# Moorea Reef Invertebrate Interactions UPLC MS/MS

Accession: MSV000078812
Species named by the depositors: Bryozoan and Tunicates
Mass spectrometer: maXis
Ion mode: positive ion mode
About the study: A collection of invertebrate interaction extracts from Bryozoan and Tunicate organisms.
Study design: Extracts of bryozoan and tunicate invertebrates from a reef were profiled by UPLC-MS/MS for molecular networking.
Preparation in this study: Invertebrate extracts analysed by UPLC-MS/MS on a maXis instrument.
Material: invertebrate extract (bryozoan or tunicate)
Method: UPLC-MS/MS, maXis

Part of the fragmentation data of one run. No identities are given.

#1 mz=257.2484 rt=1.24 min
234.9507	100
254.9469	64
134.9433	54
216.9266	53
185.9295	50
181.9185	50
229.8960	50
139.8224	48
223.9725	45
200.9560	43
236.9393	43
177.9460	42
184.9111	42
187.1437	42
219.0880	42
152.9338	41
176.9577	40
248.9611	40
182.9466	38
170.0365	37
182.1546	37
204.9427	37
165.8455	35
193.0974	35
218.9232	35
252.9573	35
131.0873	34
175.9247	34

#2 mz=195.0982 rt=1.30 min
174.9718	100
156.9641	90
138.9509	80
152.9512	59
154.0105	33
97.9952	31
171.9610	27
156.9942	26
182.9823	25
136.9818	24
138.9687	23
179.0008	23
154.9450	23
134.9454	21
140.9582	21
170.9636	21
176.9825	21
136.9236	20
130.9962	19
135.0518	18
175.1472	17
159.9860	16
135.9455	12
136.9538	7

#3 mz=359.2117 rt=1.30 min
302.8811	100
242.8913	65
274.8947	58
296.2031	56
282.8862	52
299.9081	52
242.9781	49
320.8988	49
256.9323	48
320.9487	47
310.9299	45
223.9308	44
336.9061	44
295.1975	42
295.8780	42
152.9461	40
308.9096	40
216.9060	39
246.8847	37
298.2159	37
226.9410	35
312.9463	34
316.8464	32
223.0417	30
309.8752	30
198.1183	24
317.8987	24
284.8735	20

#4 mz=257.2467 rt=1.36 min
234.9435	100
198.9243	89
252.9942	78
252.9514	75
168.9282	65
179.9707	64
173.9280	62
191.9410	62
195.9184	62
200.9186	58
185.9077	57
237.9500	56
236.9456	53
113.0558	52
179.0300	52
158.9265	51
142.9821	49
215.9112	49
216.9324	48
230.9314	46
134.9478	45
149.0139	45
217.9383	45
203.0223	40
114.9373	39
212.9173	36
77.9092	26
170.0883	22

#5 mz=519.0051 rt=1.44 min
451.9852	100
424.4848	61
314.9975	57
442.4883	56
408.3038	55
498.5156	55
451.4912	54
456.8501	54
443.8418	52
507.4861	51
498.4845	49
366.9012	46
418.3440	46
408.8747	45
442.8534	45
466.1519	45
470.8444	45
498.9909	44
384.8423	43
368.9690	41
453.9766	41
135.0033	40
383.8831	40
403.8189	40
377.9980	38
407.8578	38
462.1069	38
391.8543	37

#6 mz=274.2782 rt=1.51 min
182.9395	100
215.8882	60
131.0032	59
161.9929	56
170.9625	49
254.9090	48
149.9309	46
243.9099	46
207.8977	44
142.9490	42
194.9511	42
221.9177	41
198.9551	40
235.9459	38
149.0263	33
236.9521	33
246.8944	33
214.0248	31
167.9269	30
194.9119	30
198.9229	30
212.1405	29
216.9386	29
234.9507	29
102.9895	28
212.9118	28
162.9309	26
165.9917	26

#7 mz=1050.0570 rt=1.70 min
129.0519	100
351.6790	29
837.8284	25
867.0779	25
943.9785	25
859.7667	21
838.6462	20
1005.9471	16
132.9110	15
938.5392	5
768.0712	4

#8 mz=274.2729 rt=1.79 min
234.9505	100
204.9429	66
112.9905	52
131.9223	44
242.9166	40
176.9420	40
180.9436	38
198.9342	35
238.9187	35
154.9527	34
194.9084	34
186.9209	32
239.9312	31
248.9363	30
252.9662	29
234.9083	28
116.0469	28
186.9400	28
199.9229	28
213.1063	28
216.9621	28
116.9302	27
200.9337	27
134.9365	26
236.9460	26
253.9605	26
168.9466	26
234.9815	26

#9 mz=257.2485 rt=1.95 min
234.9509	100
252.9468	81
212.9492	51
141.0669	50
112.9924	50
213.0305	50
52.9165	47
173.1263	47
167.9885	45
210.9281	44
216.9253	44
75.9762	42
166.1324	40
184.9138	40
218.9273	40
229.9894	40
235.9547	39
172.1333	38
202.9232	38
252.9689	38
107.0493	37
116.9311	37
174.9762	37
198.9174	35
169.9197	34
200.9241	34
149.0164	33
233.0673	32

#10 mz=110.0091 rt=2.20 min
61.0502	100

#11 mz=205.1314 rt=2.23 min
116.9309	100
138.9616	97
120.9524	63
184.9785	62
108.9571	59
133.9837	59
172.9038	53
133.0024	51
176.9813	51
179.0619	49
97.9557	48
112.1145	48
102.9691	47
143.9635	47
150.9527	47
129.9579	46
143.9898	46
104.9571	44
119.9767	42
140.9700	41
156.9891	41
174.9919	39
134.9431	37
164.2050	26

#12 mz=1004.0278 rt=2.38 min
943.9913	100
835.3003	49
888.5602	32
450.0093	24
866.7648	23
892.5073	23
944.9913	20
949.2175	13
949.2788	9
637.4935	4

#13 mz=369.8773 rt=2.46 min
354.8757	100
189.0419	71
291.9799	65
330.2036	64
234.9288	62
286.8739	56
211.0289	55
282.8958	54
127.0336	51
217.1166	50
254.8828	50
133.9697	48
250.9133	45
342.2640	45
264.8960	44
350.9472	41
175.9322	36
359.2436	36
336.3800	31
343.2730	31
335.0244	27
231.9386	24
232.0144	20
324.0092	19

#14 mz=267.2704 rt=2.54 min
134.9426	100
234.9528	77
174.7998	50
199.9195	43
102.8540	40
213.9182	40
234.9321	36
252.9465	36
152.9533	32
146.0616	31
235.9422	31
237.9261	30
112.9902	29
248.9294	26
218.9494	26
137.0468	17
227.8946	5
242.0611	5

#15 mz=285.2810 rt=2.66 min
136.0612	100
269.9157	67
233.9059	33
159.0368	33
231.0552	29
260.9648	29
262.9349	27
96.0497	26
215.8877	26
115.9559	26
260.9231	25
157.1038	25
251.9322	25
258.9317	25
119.0330	24
270.9221	24
174.1430	24
234.9502	24
278.9258	24
134.9436	23
173.9331	23
243.9587	23
165.8991	22
236.9117	22
204.9054	21
130.9984	20
217.0846	19
263.9066	19

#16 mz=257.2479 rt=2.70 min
236.9489	100
200.9305	84
179.9893	74
234.9521	66
198.9156	57
142.9821	54
161.0725	48
218.9348	48
197.9951	45
156.9817	44
192.0926	44
165.9017	42
252.9596	40
166.8972	39
198.0175	38
134.9894	36
170.9999	36
201.9242	36
193.8720	35
186.9369	34
212.9201	34
183.9251	33
216.9206	33
234.9441	33
242.1882	33
233.9638	32
116.9289	31
254.9499	31

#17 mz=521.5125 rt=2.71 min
451.4880	100
480.4748	65
480.5091	58
507.5100	56
433.5148	53
498.4913	46
507.9931	44
395.4846	42
472.4901	41
404.4906	38
471.7899	36
442.4804	36
383.8946	35
391.8385	34
400.2177	30
469.8177	30
443.8165	29
452.4944	28
499.4840	27
476.8103	26
438.8797	25
369.8673	25
388.8873	24
417.4169	24
482.7571	24
489.4665	24
442.8114	20
472.7971	19

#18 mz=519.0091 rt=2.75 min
507.4970	100
424.4725	78
442.4852	52
498.4909	50
498.5689	48
377.4645	40
480.4874	39
424.3127	38
451.4880	37
395.4787	35
484.8834	35
426.4664	31
474.8104	25
414.8892	24
409.1724	24
422.8145	24
475.3436	24
438.2404	23
395.9795	22
508.9973	22
337.1069	20
444.8564	20
484.8177	18
368.0984	17
484.1216	17
374.8337	16
369.3435	16
386.4750	16

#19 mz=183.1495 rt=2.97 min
115.9680	100
133.9802	74
127.9411	58
138.9619	51
124.9710	50
116.9690	48
106.9588	47
107.9670	47
142.9845	46
128.9712	45
119.9332	45
157.0088	43
130.9780	41
122.9667	38
154.9128	38
134.9409	36
156.9743	36
170.9662	36
97.9578	35
105.0462	35
120.9469	33
108.0476	32
174.9759	32
120.9788	26
113.9628	26
116.9285	23
159.2000	21
125.9667	17

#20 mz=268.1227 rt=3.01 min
140.1407	100
141.1447	29
237.9721	29
198.9336	27
229.0641	26
200.9388	25
168.9539	25
238.8873	24
116.9297	23
227.9576	23
99.8824	22
132.0727	22
182.9308	22
220.9345	22
226.0039	22
226.9647	22
210.8759	21
153.0500	20
134.9411	20
200.9163	20
156.9791	19
183.9493	19
151.9097	19
152.9680	19
149.0089	18
212.2443	18
196.9245	18
204.8997	18

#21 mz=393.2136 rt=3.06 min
393.2079	100
217.1081	19
333.8462	15
275.7361	14
317.3420	14
326.1576	14
309.0702	13
351.3538	13
176.9760	12
355.8794	12
283.1203	12
199.0571	12
252.1248	12
241.0719	12
323.3976	12
365.9453	12
135.1188	11
159.0869	11
230.9404	11
320.0477	11
292.9054	11
309.3640	11
331.1588	11
335.8990	11
209.8663	11
369.8709	11
281.3360	10
302.8879	10

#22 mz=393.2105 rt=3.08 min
393.2090	100
185.0787	19
256.9226	17
259.9922	17
275.8551	16
214.0971	16
232.9730	15
339.8731	15
331.2170	15
128.9870	14
149.0260	14
354.8853	14
325.1526	14
270.9287	14
357.8408	14
117.0321	13
163.0906	13
270.9025	13
308.8430	13
328.8608	13
159.9662	13
321.3906	13
373.8868	13
388.8871	13
111.0326	12
150.0329	12
370.9313	12
372.8958	12

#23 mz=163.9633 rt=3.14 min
115.9676	100
134.9777	73
126.0403	62
104.0090	60
122.0157	60
146.0904	60
145.9486	59
140.0316	58
134.0850	57
142.9813	54
113.9988	53
135.0055	53
106.9628	52
124.9730	51
133.9750	49
148.0175	48
136.0961	46
143.9969	44
134.9385	42
47.9572	36
133.8686	34
134.0596	24
97.9577	14
121.9256	11
138.0335	11

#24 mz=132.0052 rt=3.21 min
124.9775	100
88.9542	93
97.9558	81

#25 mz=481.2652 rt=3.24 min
481.2601	100
357.2734	11
140.9607	10
303.8688	9
436.2570	9
239.1891	8
167.0156	8
209.1268	8
339.2799	8
352.8771	8
340.9158	7
416.9583	7
434.8124	7
455.8393	7
478.7063	7
263.0418	7
429.8787	7
249.7433	6
369.8792	6
247.0131	6
405.2394	6
348.0478	6
348.9167	6
414.8409	6
479.2232	6
194.9176	6
358.8654	6
459.8525	6

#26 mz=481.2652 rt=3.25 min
481.2606	100
383.8128	10
357.8748	9
328.9439	8
383.2246	8
320.0514	8
365.8618	7
466.1947	7
386.8973	7
404.8667	7
298.0887	6
344.8119	6
267.1185	6
272.8835	6
301.9092	6
459.3190	6
247.9358	6
323.2225	6
345.8246	5
367.9686	5
463.9600	5
365.1393	5
381.1949	5
429.0620	5
402.9440	5
320.8738	5
437.2166	5
334.7882	4

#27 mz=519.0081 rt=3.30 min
507.4923	100
451.5056	85
133.0841	64
424.8245	47
442.9935	46
126.9843	42
399.3703	42
367.4534	38
373.0602	37
424.4710	37
423.8084	35
241.1954	34
148.0611	33
211.1532	32
415.3871	32
336.1468	31
420.7594	30
425.2633	30
441.3557	30
485.6803	30
498.4890	30
327.2000	29
236.2998	28
425.9075	28
517.2822	28
228.0777	28
429.8736	28
420.8573	27

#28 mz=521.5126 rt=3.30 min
133.0817	100
503.3138	97
178.1129	81
354.2340	77
379.9529	77
328.8823	75
502.8721	71
455.3119	70
498.4855	68
433.4895	66
245.1312	64
395.4827	64
470.8223	64
392.8191	62
442.4832	62
507.5022	62
508.0099	62
479.9856	61
404.9864	60
419.9560	58
465.8293	58
359.3811	57
341.3376	56
395.4133	56
309.2345	55
424.9885	55
498.9903	53
428.8557	51

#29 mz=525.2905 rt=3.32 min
525.2847	100
358.9027	12
459.8388	11
410.3234	11
212.9258	9
501.8290	9
332.8547	9
428.3410	9
462.8421	9
243.2012	8
209.0976	8
439.7694	8
509.3199	8
303.1336	8
343.0706	8
441.0424	8
430.8805	8
398.8299	8
424.8328	8
293.8796	7
430.8392	7
447.1536	7
396.2602	7
441.8322	7
458.8115	7
322.8862	7
453.2432	7
438.9772	7

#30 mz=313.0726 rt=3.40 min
294.9146	100
276.9041	55
258.8931	35
302.9738	35
217.0695	34
299.9142	30
170.0048	30
166.1422	29
285.8874	29
261.9098	28
295.9114	28
148.0657	25
245.8600	25
277.9130	25
251.9101	25
143.9561	23
251.8843	23
253.0979	23
279.1612	22
240.0842	22
267.9213	21
269.9207	21
294.7902	21
201.0597	21
136.0309	20
212.9138	20
228.8861	20
292.9218	20

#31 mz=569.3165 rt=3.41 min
569.3086	100
376.8149	36
425.8087	28
365.8954	25
552.7941	21
434.9108	20
455.8338	20
268.0356	17
385.1967	17
441.8194	17
292.9561	16
279.1714	16
356.8853	16
100.0494	15
484.8300	14
522.1154	14
196.8685	14
392.8543	14
512.8041	14
462.8033	12
527.1814	12
232.9454	11
240.9173	11
511.0311	11
562.7288	11
491.8095	8
454.8322	7
384.8143	7

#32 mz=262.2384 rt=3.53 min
236.9477	100
216.9375	87
195.9184	73
200.1937	70
202.9600	65
193.9496	61
158.9290	57
194.9064	57
118.9333	55
238.1135	55
133.9746	53
154.9920	45
178.9875	45
132.0454	44
206.9292	44
210.8935	43
99.9481	42
169.0161	41
209.9385	41
175.9642	40
234.9457	40
152.9559	38
166.9178	37
230.9254	34
136.9864	33
156.1754	33
198.9338	33
218.9290	33

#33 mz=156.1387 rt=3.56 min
142.9826	100
133.9760	91
134.9409	91
116.9303	70
106.9906	56
97.9577	43
106.9691	42
124.9741	41
120.9700	41
91.1017	39
112.9882	38
115.9652	38
88.9542	32
88.9954	32
152.9559	31
116.9698	30
134.9732	24
138.9535	23
118.8639	14
89.9512	10
148.9435	8

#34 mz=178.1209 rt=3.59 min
120.9503	100
134.9455	62
161.0674	48
140.9606	47
107.0040	45
160.0291	41
137.0935	41
158.9588	39
119.9506	33
121.0904	32
156.9671	31
162.8722	31
131.9746	29
154.9796	29
150.9503	29
157.9726	28
116.9289	27
138.9621	27
122.9454	25
151.0163	24
174.9813	22
118.0456	13

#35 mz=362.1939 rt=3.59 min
300.8802	100
267.1249	74
308.9270	74
274.1400	73
302.8845	68
359.6918	66
249.1304	65
282.8761	65
338.9150	65
133.0231	62
329.9438	62
362.1924	61
179.0672	58
245.1563	58
248.9295	58
258.2410	58
180.0694	57
359.2532	57
279.2183	55
331.1118	55
334.1698	55
253.9283	53
257.1076	52
301.2874	52
321.9043	52
344.9707	52
290.8225	51
302.9399	51

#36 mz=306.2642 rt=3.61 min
200.2051	100
242.9378	64
244.2467	57
130.0600	54
165.9453	54
173.0425	53
149.0163	52
188.9684	48
118.9984	46
102.0870	45
158.0777	45
302.0406	45
244.2213	44
209.0087	43
146.1163	42
263.9064	42
245.2249	41
270.9452	41
202.2069	40
252.9847	39
258.9095	39
264.8964	39
299.9081	39
245.8981	36
126.0270	34
227.8798	34
254.9182	34
231.9845	31

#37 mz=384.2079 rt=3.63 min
331.2098	100
381.7042	96
321.8867	94
322.9117	87
144.0735	85
279.1554	83
309.0706	70
337.0888	70
178.1158	65
205.1250	65
318.9033	65
355.1035	65
269.1803	64
249.0615	61
299.8910	61
322.9545	61
336.9062	61
332.3836	59
331.0071	58
342.2059	57
251.0524	55
313.2046	55
332.2168	55
345.9432	55
305.0659	54
350.8697	54
264.9483	52
336.2603	52

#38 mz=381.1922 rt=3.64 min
295.1884	100
144.0759	68
302.8536	67
154.0846	64
148.9411	60
313.2073	56
336.1400	54
278.1029	53
296.1553	52
349.1617	52
286.0800	51
357.0890	51
320.1797	50
331.2114	50
256.2315	49
133.0943	47
330.9094	46
331.2481	46
358.2551	44
314.1897	43
339.2138	43
381.1912	42
136.0592	41
299.1888	40
191.9384	39
278.6970	39
324.9736	39
267.8864	38

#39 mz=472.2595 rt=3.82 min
472.2603	100
221.1386	41
433.3405	40
399.8395	38
133.0873	36
262.9059	36
381.1092	35
356.8405	34
398.0637	34
102.0769	34
349.3694	34
144.0730	33
404.8744	32
396.2721	32
433.8293	31
389.9310	30
243.1392	29
413.2537	29
380.8723	28
469.2398	28
430.2532	28
396.8583	27
297.8825	26
391.6571	26
452.7593	25
406.0920	24
388.4713	22
427.0042	22

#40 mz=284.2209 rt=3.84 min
242.9037	100
269.9217	58
171.9610	51
234.9491	46
134.9432	45
200.9305	45
224.9826	44
271.9118	43
284.2192	41
230.9526	40
251.9134	40
154.8979	39
173.0477	39
262.9189	35
181.0529	34
270.9223	33
128.0580	31
133.0805	29
195.9518	29
242.9440	26
274.7299	26
106.9053	23
228.1981	22
100.1112	11
234.0977	5

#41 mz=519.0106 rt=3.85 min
395.4848	100
451.4854	86
480.4786	59
173.0137	54
470.6501	54
403.1756	51
356.2512	46
386.4671	46
344.0146	45
442.9956	43
483.3341	43
438.8651	42
493.1168	42
361.1406	41
450.1071	41
386.9834	40
200.9785	39
349.4031	39
498.4904	37
184.0762	36
433.9870	36
462.8767	34
516.2744	33
464.2428	31
442.4858	30
453.8366	30
516.3377	30
295.1667	29

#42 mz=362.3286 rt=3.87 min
300.2872	100
362.3259	95
256.2664	54
254.9149	53
341.3783	50
301.8885	47
237.1048	45
254.8673	44
314.8880	44
212.9125	43
232.0087	42
297.2411	42
257.2863	41
291.9192	41
288.8924	40
263.1641	39
342.7136	39
152.9510	38
306.2097	38
170.9609	38
327.8842	38
146.1194	37
316.0927	37
258.9383	36
292.9089	36
302.8915	36
325.9171	36
319.9268	35

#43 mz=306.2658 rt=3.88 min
244.2247	100
245.2333	46
132.1007	44
200.2036	38
140.9392	35
147.1236	29
178.0625	28
191.0931	27
198.1629	26
253.9122	25
208.9826	24
218.9877	22
152.9533	22
146.1108	21
109.1045	21
102.0890	20
264.8962	20
186.9911	20
135.8573	19
279.0453	19
232.9213	19
273.1133	18
277.0653	18
288.1248	17
202.8918	16
212.0647	16
234.9412	16
182.1866	15

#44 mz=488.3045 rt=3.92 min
428.8467	100
283.9141	73
334.0026	71
426.8853	70
460.2615	68
359.4455	67
415.1565	67
185.0354	66
359.8680	66
390.9610	64
337.3260	62
352.1037	60
444.1811	60
245.1189	59
348.8345	59
415.2132	56
281.9737	55
374.2254	55
322.8507	52
410.8490	49
254.9657	48
415.0511	48
378.8684	47
429.8493	47
368.8887	45
408.8665	45
470.2877	44
350.8710	42

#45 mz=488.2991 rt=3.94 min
411.8483	100
182.9689	88
197.0420	86
364.3873	85
319.1306	83
342.8463	83
288.0851	77
141.0433	74
330.8913	74
358.2927	73
392.8304	73
470.2578	73
334.0937	71
368.8889	70
332.9059	68
194.1934	67
404.8309	67
446.8514	67
270.1242	65
220.9319	64
356.9837	64
354.8562	62
444.2317	58
345.9247	56
428.8478	56
322.8544	55
271.1352	53
168.1794	48

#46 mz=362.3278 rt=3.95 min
300.2892	100
301.2876	62
282.8951	62
225.0096	51
245.1814	49
256.2593	49
169.0808	48
146.1219	47
286.9587	47
233.9152	45
194.1380	44
249.9380	42
309.9103	42
266.9529	41
169.1998	40
240.0603	40
274.8882	40
171.0807	39
200.0717	39
104.0497	38
149.0212	38
189.1024	38
197.0895	38
331.2170	38
272.0629	37
230.7502	36
158.9416	35
212.1026	35

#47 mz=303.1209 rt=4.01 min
269.9183	100
159.0721	93
214.9509	74
248.9423	71
176.9048	67
212.9203	67
247.9078	67
142.0204	64
213.1380	64
264.0588	58
132.0729	53
182.9797	53
99.9839	51
230.9346	49
123.9746	48
214.9071	48
213.9169	47
273.9131	47
181.0637	45
288.2371	45
144.0496	44
129.0481	42
162.9714	42
250.2495	42
131.0031	41
244.2200	41
276.9499	40
284.2965	38

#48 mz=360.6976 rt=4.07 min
300.2874	100
352.1620	97
219.1258	80
353.1681	72
262.9737	59
231.9329	52
323.9344	50
312.8829	45
238.1318	42
282.9062	41
351.1750	40
277.8474	39
292.1332	39
334.1396	39
326.0427	38
187.0293	38
230.9283	38
206.1259	37
296.8757	36
330.9164	36
168.1277	35
256.1500	35
263.0737	35
332.1187	35
334.8792	35
194.9174	33
265.1230	33
353.1943	33

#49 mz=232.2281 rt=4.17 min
216.9385	100
97.9558	64
221.9233	61
116.9333	56
132.0864	51
165.9556	46
156.9668	45
185.0382	41
198.0008	41
209.9529	41
194.0521	40
164.9783	37
158.9215	35
139.0262	34
194.9064	34
196.9415	33
198.9302	31
56.9324	30
138.0757	28
198.0987	24
165.9735	22
167.0309	22
219.0497	19
200.9306	16
77.8829	5

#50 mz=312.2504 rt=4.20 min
276.9085	100
294.9171	54
131.0030	43
264.9286	41
228.8997	39
246.8752	36
263.9131	35
231.9298	34
274.9408	34
224.8841	34
168.1122	33
278.9026	33
279.1750	33
295.9197	33
203.0562	32
225.1138	30
299.9080	30
262.9350	28
180.1120	28
259.8960	27
265.1035	26
214.9536	26
284.9069	25
106.0044	24
264.1167	24
277.9136	24
296.9153	24
301.2183	24

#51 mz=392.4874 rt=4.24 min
231.0154	100
230.0170	51
232.0163	36
323.9425	32
149.0219	28
348.1960	24
377.8936	22
390.3547	22
278.8098	16
216.1714	15
261.9106	15
376.3486	15
352.9254	14
374.9208	14
280.8825	13
145.0994	13
282.0606	13
358.2061	13
324.9341	13
256.9833	13
327.9163	13
278.8815	12
79.9607	12
101.0727	12
231.9269	12
294.9037	12
304.0211	12
321.9116	11
